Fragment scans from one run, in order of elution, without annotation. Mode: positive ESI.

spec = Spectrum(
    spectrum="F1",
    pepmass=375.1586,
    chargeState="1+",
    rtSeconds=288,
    mass_to_charge=np.array([176.082, 375.159, 148.050, 177.085, 148.087]),
    i=np.array([100, 31, 29, 20, 7])
)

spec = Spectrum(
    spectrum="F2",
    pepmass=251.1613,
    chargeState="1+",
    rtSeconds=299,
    mass_to_charge=np.array([251.161, 229.075, 247.084, 80.948, 241.124, 85.028, 154.870, 69.050, 167.839]),
    i=np.array([100, 38, 24, 6, 3, 3, 3, 3, 3])
)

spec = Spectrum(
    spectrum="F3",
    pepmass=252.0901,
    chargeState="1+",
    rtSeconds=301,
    mass_to_charge=np.array([229.075, 247.084, 80.948, 210.950, 117.997, 236.787, 59.050]),
    i=np.array([100, 65, 11, 8, 7, 7, 6])
)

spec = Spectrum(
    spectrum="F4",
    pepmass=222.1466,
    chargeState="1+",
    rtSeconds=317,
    mass_to_charge=np.array([222.147, 176.980, 199.997, 198.978, 58.066, 111.968, 102.970, 163.075, 153.980, 172.974, 75.952, 79.904]),
    i=np.array([100, 18, 8, 6, 6, 6, 5, 5, 5, 4, 4, 3])
)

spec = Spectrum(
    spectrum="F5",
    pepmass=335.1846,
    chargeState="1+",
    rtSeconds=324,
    mass_to_charge=np.array([197.081, 285.063, 267.054, 85.028, 237.113, 106.846, 225.952]),
    i=np.array([100, 77, 68, 7, 6, 5, 5])
)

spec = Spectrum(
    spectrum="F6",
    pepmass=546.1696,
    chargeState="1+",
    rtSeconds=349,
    mass_to_charge=np.array([113.963, 343.134, 211.931, 131.974, 441.104, 423.092, 234.947, 229.941, 361.148, 464.114, 459.114, 154.990, 353.356, 344.141, 414.888, 51.016]),
    i=np.array([100, 92, 91, 53, 45, 39, 28, 14, 14, 14, 9, 9, 8, 8, 7, 5])
)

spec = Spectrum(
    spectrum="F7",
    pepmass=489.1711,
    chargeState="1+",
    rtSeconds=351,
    mass_to_charge=np.array([443.142, 425.129, 190.953, 172.943, 280.978, 483.212, 169.159, 92.027, 52.078]),
    i=np.array([100, 36, 25, 10, 8, 8, 6, 6, 5])
)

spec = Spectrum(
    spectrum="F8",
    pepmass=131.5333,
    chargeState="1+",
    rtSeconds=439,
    mass_to_charge=np.array([88.004, 97.010, 115.964, 89.002, 98.007, 87.004, 113.964, 116.972, 106.015, 117.959, 86.097, 111.020, 100.014]),
    i=np.array([100, 89, 25, 23, 20, 19, 6, 6, 6, 5, 5, 4, 4])
)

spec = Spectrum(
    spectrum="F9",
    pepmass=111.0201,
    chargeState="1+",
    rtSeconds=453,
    mass_to_charge=np.array([97.010, 88.004, 87.004, 98.007, 89.002, 96.009, 56.965, 106.015, 79.018]),
    i=np.array([100, 95, 49, 23, 21, 9, 9, 8, 5])
)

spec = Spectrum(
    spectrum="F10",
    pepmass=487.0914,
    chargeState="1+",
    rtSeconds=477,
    mass_to_charge=np.array([104.992, 487.091, 443.254, 90.976, 367.223, 339.229, 257.251]),
    i=np.array([100, 43, 17, 9, 9, 8, 7])
)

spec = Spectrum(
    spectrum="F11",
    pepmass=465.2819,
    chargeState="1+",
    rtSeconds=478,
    mass_to_charge=np.array([465.280, 292.299, 310.311, 299.062, 446.302, 311.312, 293.304, 429.335, 264.985, 415.223, 97.102, 91.929, 84.081, 169.174, 160.053, 50.998]),
    i=np.array([100, 26, 16, 10, 8, 7, 7, 6, 5, 5, 5, 4, 4, 4, 4, 3])
)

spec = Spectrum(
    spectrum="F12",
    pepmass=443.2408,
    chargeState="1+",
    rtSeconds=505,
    mass_to_charge=np.array([443.240, 331.115, 183.100, 90.977, 301.141, 189.016, 130.126, 57.070, 116.879, 130.827, 71.026, 80.952, 71.975]),
    i=np.array([100, 20, 10, 10, 9, 5, 5, 4, 4, 4, 4, 3, 3])
)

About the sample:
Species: Homo sapiens
Instrument: Q Exactive
Extract: 80% ethanol
Dose: dilution factor 1
Material: serum (NIST SRM 1950)
Method: Luna 1.6 um C18 Polar
Data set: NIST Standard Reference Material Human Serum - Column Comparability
